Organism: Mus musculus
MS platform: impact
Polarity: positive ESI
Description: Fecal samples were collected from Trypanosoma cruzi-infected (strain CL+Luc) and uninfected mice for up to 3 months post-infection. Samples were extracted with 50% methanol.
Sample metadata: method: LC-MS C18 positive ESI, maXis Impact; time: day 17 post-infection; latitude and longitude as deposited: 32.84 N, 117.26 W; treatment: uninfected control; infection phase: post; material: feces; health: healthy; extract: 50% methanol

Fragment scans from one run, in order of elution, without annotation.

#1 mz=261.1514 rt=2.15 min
strong (>30%): 84.049 86.101
medium (5-30%): 102.060 110.075 130.054 132.105 142.053 144.085 152.112 170.121 198.116 213.013 231.018 244.120

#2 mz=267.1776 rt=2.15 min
strong (>30%): 137.063
medium (5-30%): 120.085 138.066 179.075 250.146

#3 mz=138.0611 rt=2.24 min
strong (>30%): 96.049 138.059
medium (5-30%): 78.039 79.047 108.049 124.043
weak (<5%): 80.055 91.057 95.041 105.048 106.032 109.056

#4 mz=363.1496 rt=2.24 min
strong (>30%): 260.106 278.113 304.095
medium (5-30%): 86.043 110.076 150.057 279.117 305.099
weak (<5%): 141.071 167.109 219.077 232.112 235.087 304.048

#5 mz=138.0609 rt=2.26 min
strong (>30%): 78.039 138.059
medium (5-30%): 79.046 96.048 108.048 124.042
weak (<5%): 80.054 95.041 97.052 111.037 136.042

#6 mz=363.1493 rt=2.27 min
strong (>30%): 278.115 304.095
medium (5-30%): 84.047 86.039 86.100 110.078 144.085 150.060 165.077 223.152 232.113 235.087 260.102 305.099

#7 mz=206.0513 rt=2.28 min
strong (>30%): 132.048 178.053
medium (5-30%): 118.070 133.051 144.086 146.063 148.042 160.044 162.057
weak (<5%): 170.062 188.036

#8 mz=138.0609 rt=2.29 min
strong (>30%): 78.039 138.058
medium (5-30%): 79.046 96.049 108.048 124.042
weak (<5%): 80.053 95.042 106.032 109.054 110.063 111.035 136.044

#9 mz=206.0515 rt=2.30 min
strong (>30%): 132.048 178.054
medium (5-30%): 118.068 133.050 143.078 144.085 146.065 148.041 159.097 160.043
weak (<5%): 104.054 105.042 132.084 142.070

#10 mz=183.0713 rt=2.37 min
strong (>30%): 123.048 137.063
medium (5-30%): 81.076 90.953 91.057 95.054 97.973 109.069 118.948 119.054 124.049 131.978 136.955 138.067

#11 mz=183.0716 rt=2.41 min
strong (>30%): 123.048 137.064
medium (5-30%): 81.075 91.057 95.052 97.970 109.068 119.053 165.060
weak (<5%): 110.073 113.968 131.978 138.068

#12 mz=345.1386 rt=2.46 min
strong (>30%): 130.068 132.048 136.079 259.125 284.117 285.100 302.126 327.122
medium (5-30%): 91.058 119.055 151.064 153.067 194.070 257.105

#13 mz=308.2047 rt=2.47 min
strong (>30%): 137.111 221.168 264.210 266.190
medium (5-30%): 84.085 110.075 128.113 130.092 138.115 156.081 220.185 222.199 262.194 265.214

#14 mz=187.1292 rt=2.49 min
strong (>30%): 144.072 187.126
medium (5-30%): 91.060 115.057 116.051 118.071 142.069 145.080 155.073 158.087 162.058 170.100
weak (<5%): 128.053 144.049

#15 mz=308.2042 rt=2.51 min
strong (>30%): 137.112 221.168 264.210 266.189
medium (5-30%): 86.102 110.076 138.114 205.172 220.183 222.171 222.198 262.195 265.213
weak (<5%): 267.194

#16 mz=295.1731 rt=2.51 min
strong (>30%): 86.101 136.077
medium (5-30%): 84.087 107.054 110.075 120.086 123.048 130.091 137.066 147.050 147.116 165.059 166.091 206.121

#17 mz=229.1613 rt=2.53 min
strong (>30%): 70.071 86.101 116.074
medium (5-30%): 72.086 149.064

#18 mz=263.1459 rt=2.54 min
strong (>30%): 70.071 120.084 137.064 170.064
medium (5-30%): 84.050 84.085 110.076 121.090 130.090 142.071 145.033 177.058 179.074 188.073

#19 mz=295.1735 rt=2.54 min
strong (>30%): 120.084 136.066
medium (5-30%): 84.048 86.102 103.058 107.053 121.087 130.091 131.052 164.096 165.060 166.088 186.095 232.100

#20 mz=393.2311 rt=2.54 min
strong (>30%): 212.132 230.142 309.184
medium (5-30%): 86.101 120.084 136.080 164.110 194.121 231.174 248.155 263.179 307.168 310.186 357.205

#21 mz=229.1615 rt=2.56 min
strong (>30%): 70.071 86.101 116.075
medium (5-30%): 72.086

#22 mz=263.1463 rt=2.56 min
strong (>30%): 70.071 120.085 137.062 170.064 188.074
medium (5-30%): 84.048 84.086 110.075 130.091 142.069 145.080 147.117 171.065 177.058

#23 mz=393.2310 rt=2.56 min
strong (>30%): 164.110 212.132 230.142 309.183
medium (5-30%): 86.100 136.079 194.122 196.137 216.125 231.146 307.166 310.187 355.186 357.204

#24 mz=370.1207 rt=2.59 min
strong (>30%): 162.059
medium (5-30%): 110.074 163.061 190.054 208.063
weak (<5%): 164.121 204.068 209.142

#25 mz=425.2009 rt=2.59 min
strong (>30%): 214.110 389.171
medium (5-30%): 110.075 136.079 162.059 178.088 196.099 215.114 232.121 263.142 292.118 345.147 390.177 407.183

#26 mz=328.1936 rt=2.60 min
strong (>30%): 110.075 282.184
medium (5-30%): 70.071 83.065 95.065 116.075 120.086 137.063 138.069 156.080 165.070 213.127 229.159 283.184

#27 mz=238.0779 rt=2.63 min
strong (>30%): 133.056 161.050 176.073 178.053
medium (5-30%): 103.058 105.061 120.085 134.062 135.035 146.027 160.043 162.056 164.038
weak (<5%): 148.079

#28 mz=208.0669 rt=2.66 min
strong (>30%): 162.059
medium (5-30%): 116.054 134.064 144.048 148.043 163.062

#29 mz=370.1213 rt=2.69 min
strong (>30%): 162.058
medium (5-30%): 163.062 190.053 204.069 208.064

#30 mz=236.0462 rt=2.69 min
strong (>30%): 133.057 161.051 162.058 176.074 178.053
medium (5-30%): 105.061 116.054 134.064 135.097 144.048 146.026 160.043 163.064 220.028

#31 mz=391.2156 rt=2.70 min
strong (>30%): 230.142 307.168
medium (5-30%): 86.103 116.075 150.095 164.110 170.084 212.131 216.126 231.143 248.151 309.183 355.189 373.198

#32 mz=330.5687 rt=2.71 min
strong (>30%): 162.058 282.032
medium (5-30%): 163.062 202.021 210.047 220.031 228.058 238.041 246.009 254.036 256.052 264.021 300.041
weak (<5%): 190.053

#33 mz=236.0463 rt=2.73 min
strong (>30%): 161.051 162.058
medium (5-30%): 107.052 116.053 133.055 134.065 144.048 163.063 178.056 192.035 202.023 208.009 210.047 220.033

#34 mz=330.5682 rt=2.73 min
strong (>30%): 162.058 282.032
medium (5-30%): 144.048 163.062 190.053 202.020 210.047 220.032 238.042 246.009 254.037 256.052 264.021 300.042

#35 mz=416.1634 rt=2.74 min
strong (>30%): 162.058 208.063
medium (5-30%): 163.061 190.053
weak (<5%): 209.066

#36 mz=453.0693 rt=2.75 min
strong (>30%): 86.101 110.075 162.058 245.189 264.022 282.031
medium (5-30%): 156.078 190.053 208.064 230.049 238.044 246.013 300.040 373.177

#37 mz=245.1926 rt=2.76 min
strong (>30%): 86.101 162.059
medium (5-30%): 84.086 85.033 120.084 130.069 134.062 192.036 202.020 210.046 220.031 228.058 236.028 238.041

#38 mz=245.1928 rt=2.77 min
strong (>30%): 86.101 162.057
medium (5-30%): 72.086 84.085 85.033 103.059 120.085 123.122 130.068 155.121 188.035 209.098 228.057 238.041

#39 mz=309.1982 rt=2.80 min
strong (>30%): 137.063 250.147
medium (5-30%): 84.087 107.053 110.074 114.107 120.084 138.066 175.122 179.073 206.120 251.150 292.162 309.194

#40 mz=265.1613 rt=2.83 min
strong (>30%): 120.085 145.032 177.058
medium (5-30%): 72.086 103.058 116.074 117.038 146.036 149.063 178.062
weak (<5%): 110.076 121.088 137.063

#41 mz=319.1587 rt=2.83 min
strong (>30%): 259.121 277.132 302.127
medium (5-30%): 146.063 151.126 159.096 188.074 231.079 233.142 235.184 278.136 278.225 280.202 284.117

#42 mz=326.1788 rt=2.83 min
strong (>30%): 280.167
medium (5-30%): 110.075 120.085 136.081 145.056 160.080 162.058 183.155 209.029 253.158 262.158 265.159 281.172
weak (<5%): 86.103

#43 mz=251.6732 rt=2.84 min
strong (>30%): 137.063
medium (5-30%): 84.085 86.101 110.077 120.085 122.040 130.092 175.123 179.073 249.162 250.163
weak (<5%): 70.071 158.095

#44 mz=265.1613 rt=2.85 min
strong (>30%): 120.084 145.032 177.058
medium (5-30%): 70.070 72.086 103.059 116.075 117.037 121.088 149.064
weak (<5%): 146.034 178.060

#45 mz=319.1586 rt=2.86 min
strong (>30%): 259.122 277.132 302.128
medium (5-30%): 150.059 231.079 233.142 278.135 284.117
weak (<5%): 132.049 151.064 260.123 278.225 303.130

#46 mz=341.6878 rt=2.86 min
strong (>30%): 110.075
medium (5-30%): 86.101 136.081 141.107 156.082 162.059 167.074 176.061 178.052 221.108 267.111 295.098 306.122 324.133

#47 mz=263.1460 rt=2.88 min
strong (>30%): 120.085
medium (5-30%): 70.070 72.086 103.058 116.074 121.089
weak (<5%): 145.032 177.060

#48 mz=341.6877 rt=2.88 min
strong (>30%): 110.075 162.059
medium (5-30%): 86.101 156.082 159.081 167.074 177.060 178.055 221.106 252.110 253.093 267.111 306.123 324.133

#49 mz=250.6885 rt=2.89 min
strong (>30%): 137.063 175.122 249.163
medium (5-30%): 72.084 84.085 86.101 103.059 110.072 116.075 120.085 130.100 148.117 150.119 156.117

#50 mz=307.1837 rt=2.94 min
strong (>30%): 70.070 112.091 137.063
medium (5-30%): 82.070 110.076 120.086 128.075 130.070 170.099 203.037 221.045 305.154
weak (<5%): 84.086 197.131

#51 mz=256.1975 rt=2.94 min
strong (>30%): 220.173 238.183
medium (5-30%): 84.086 96.084 110.100 112.116 137.061 199.079 221.177 225.057 239.186
weak (<5%): 122.099

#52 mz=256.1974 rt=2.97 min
strong (>30%): 220.172 238.183
medium (5-30%): 84.085 108.085 112.116 122.100 221.176 225.058 239.186
weak (<5%): 96.085 199.077

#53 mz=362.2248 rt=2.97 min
strong (>30%): 85.033 95.090 137.099 139.079 165.094 197.084 239.131
medium (5-30%): 109.106 144.105 155.110 183.106 187.147 201.120 239.095

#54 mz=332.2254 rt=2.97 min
strong (>30%): 132.048 146.064 173.132 188.074 244.111 330.122
medium (5-30%): 105.062 133.052 144.084 159.095 167.070 198.116 216.115 225.106

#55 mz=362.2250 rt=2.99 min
strong (>30%): 85.033 95.090 137.099 165.095 197.084 239.130
medium (5-30%): 86.101 109.105 139.079 144.106 155.110 183.105 198.086 239.094

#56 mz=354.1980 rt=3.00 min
strong (>30%): 86.101 120.084 167.073 280.157 308.200
medium (5-30%): 110.074 121.089 129.106 136.079 143.122 146.065 147.114 209.086 260.199

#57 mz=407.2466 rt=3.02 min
strong (>30%): 86.101 120.085 146.064 164.110 212.132 230.143 323.200 371.221
medium (5-30%): 136.080 194.121 201.128 231.144 324.202 353.211

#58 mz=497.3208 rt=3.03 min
strong (>30%): 377.257 497.314
medium (5-30%): 112.116 129.143 147.048 155.121 204.106 217.122 303.173 349.262 351.278 360.232 362.246 378.259

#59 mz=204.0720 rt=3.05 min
strong (>30%): 117.062 145.056 172.042
medium (5-30%): 89.043 90.051 106.070 115.061 116.054 118.064 119.040 144.048 160.082 162.059 190.055

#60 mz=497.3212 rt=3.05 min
strong (>30%): 377.258 497.314
medium (5-30%): 98.101 112.116 129.142 147.048 155.121 204.105 206.120 303.174 351.278 360.233 362.246 378.261

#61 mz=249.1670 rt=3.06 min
strong (>30%): 107.054 112.115 147.047 155.121 231.153
medium (5-30%): 84.086 91.059 119.053 121.068 161.112 189.107 206.123 232.155 238.045

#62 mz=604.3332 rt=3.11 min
strong (>30%): 206.120 442.271
medium (5-30%): 205.136 207.123 276.209 277.195 294.219 368.172 410.117 411.119 416.133 425.245 438.263 443.273

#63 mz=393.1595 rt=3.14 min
strong (>30%): 216.091 240.090 300.111
medium (5-30%): 204.091 217.094 230.106 241.094 246.102 268.085 272.117 279.136 301.115 393.156
weak (<5%): 136.080

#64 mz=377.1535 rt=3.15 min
strong (>30%): 243.090 377.148
medium (5-30%): 172.090 200.085 216.080 244.093
weak (<5%): 198.070 359.137

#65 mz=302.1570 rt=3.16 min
strong (>30%): 132.084 159.095
medium (5-30%): 114.059 116.074 130.069 142.068 144.085 160.098 170.064

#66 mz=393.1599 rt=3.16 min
strong (>30%): 86.101 185.169 216.090 240.091 279.138 300.111
medium (5-30%): 72.085 110.075 120.085 136.078 159.093 166.065 182.083 230.104

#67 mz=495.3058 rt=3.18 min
strong (>30%): 155.122 421.214 452.256 466.272 467.275 478.272
medium (5-30%): 100.080 112.116 129.142 225.094 253.088 350.177 422.217 479.275

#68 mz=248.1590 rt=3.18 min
strong (>30%): 155.122 225.094
medium (5-30%): 84.085 91.059 107.053 112.116 113.075 119.053 120.061 131.053 179.089 182.076 210.071 226.097

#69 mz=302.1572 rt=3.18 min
strong (>30%): 132.084 159.095
medium (5-30%): 114.059 116.074 130.069 142.069 144.084 160.098 170.064
weak (<5%): 285.126

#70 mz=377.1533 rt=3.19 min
strong (>30%): 243.090
medium (5-30%): 86.101 120.084 133.105 172.090 198.067 200.086 216.081 244.093
weak (<5%): 110.076 244.132 359.137

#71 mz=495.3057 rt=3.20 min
strong (>30%): 495.299
medium (5-30%): 112.116 155.122 225.094 350.177 421.214 452.256 466.272 467.275 478.272
weak (<5%): 100.080 129.142 422.217 479.275

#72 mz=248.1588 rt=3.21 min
strong (>30%): 155.122 225.094
medium (5-30%): 84.085 91.059 107.053 112.116 113.075 119.053 120.061 131.053 179.089 182.076 210.071 226.097

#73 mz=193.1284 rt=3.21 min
strong (>30%): 128.053 146.064
medium (5-30%): 91.059 105.075 129.055 131.091 132.048 133.105 147.066
weak (<5%): 118.069

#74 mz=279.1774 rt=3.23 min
strong (>30%): 86.101 120.085
medium (5-30%): 107.054 114.107 131.054 131.134 147.048 163.079 166.090 191.073 225.095
weak (<5%): 72.086 121.086

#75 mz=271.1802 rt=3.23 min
strong (>30%): 107.053 112.116 150.071 155.122 191.074
medium (5-30%): 84.086 113.075 121.069 135.048 148.056 151.078 163.080 165.095 206.120

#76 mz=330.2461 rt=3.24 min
strong (>30%): 72.086 86.101 171.153 173.132
medium (5-30%): 110.076 128.110 132.106 162.060 172.154 185.168 199.149 225.098 231.175 268.099

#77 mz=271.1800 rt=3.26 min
strong (>30%): 107.053 112.116 150.071 155.121 191.073
medium (5-30%): 84.085 108.057 113.075 135.048 148.055 151.077 163.079 165.095 206.121

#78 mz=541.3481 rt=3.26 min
strong (>30%): 191.074 377.257 541.340
medium (5-30%): 112.116 129.143 151.079 192.077 248.132 303.173 319.204 360.230 362.246 378.260 524.313

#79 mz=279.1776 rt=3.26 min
strong (>30%): 86.101 107.053 114.106 120.085 131.053 131.133 147.047 191.075 225.094
medium (5-30%): 72.087 161.063 207.084 253.091 260.129

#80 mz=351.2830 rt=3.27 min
strong (>30%): 175.043 207.069
medium (5-30%): 84.085 86.101 110.075 112.116 120.085 129.106 136.079 147.047 156.080 159.094 196.102 206.120

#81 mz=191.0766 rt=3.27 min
strong (>30%): 116.055 128.054 146.064
medium (5-30%): 89.043 91.059 105.073 118.067 129.045 132.049 133.033 133.103 135.046 147.070 148.058

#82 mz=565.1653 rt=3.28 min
strong (>30%): 325.073 337.073 349.073 379.083 391.083 397.094 409.093 427.103 433.093 511.125
medium (5-30%): 177.057 295.062 451.105 529.135

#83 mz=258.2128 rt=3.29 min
strong (>30%): 222.188 240.198
medium (5-30%): 241.202
weak (<5%): 81.074 95.090

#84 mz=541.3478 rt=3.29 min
strong (>30%): 191.073 265.157 295.167 377.256 458.230
medium (5-30%): 129.142 211.147 248.131 253.159 279.138 279.173 293.152 313.179 323.162

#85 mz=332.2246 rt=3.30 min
strong (>30%): 86.101 173.132
medium (5-30%): 110.074 120.083 128.111 136.079 149.062 159.093 174.134
weak (<5%): 87.105 121.067 129.111 155.119 201.128

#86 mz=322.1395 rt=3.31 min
strong (>30%): 109.105 119.090 120.085 132.015 137.100 195.085 212.113 213.098 230.123 240.109 258.120 259.102
medium (5-30%): 91.059 110.075

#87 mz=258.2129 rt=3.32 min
strong (>30%): 222.188 240.199
medium (5-30%): 95.090 103.059 223.189 241.200 256.191
weak (<5%): 107.057 107.090 110.073 120.088 147.048 240.159

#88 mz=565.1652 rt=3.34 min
strong (>30%): 325.072 337.073 349.073 379.083 391.083 409.094 427.104 481.114 511.124
medium (5-30%): 295.062 410.097 433.093 499.125 529.135

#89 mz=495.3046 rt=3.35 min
strong (>30%): 265.089 493.282 495.298
medium (5-30%): 112.116 155.122 229.205 251.073 266.092 421.214 452.254 464.255 466.271 467.273 478.272

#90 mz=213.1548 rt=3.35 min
strong (>30%): 135.121
medium (5-30%): 79.060 91.058 93.074 105.048 105.075 107.089 133.105 136.123
weak (<5%): 81.076 97.068 149.139

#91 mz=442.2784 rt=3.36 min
strong (>30%): 206.121
medium (5-30%): 72.086 107.053 205.137 207.124 220.136 276.210 277.194 294.220 425.246 442.272
weak (<5%): 149.063 223.147
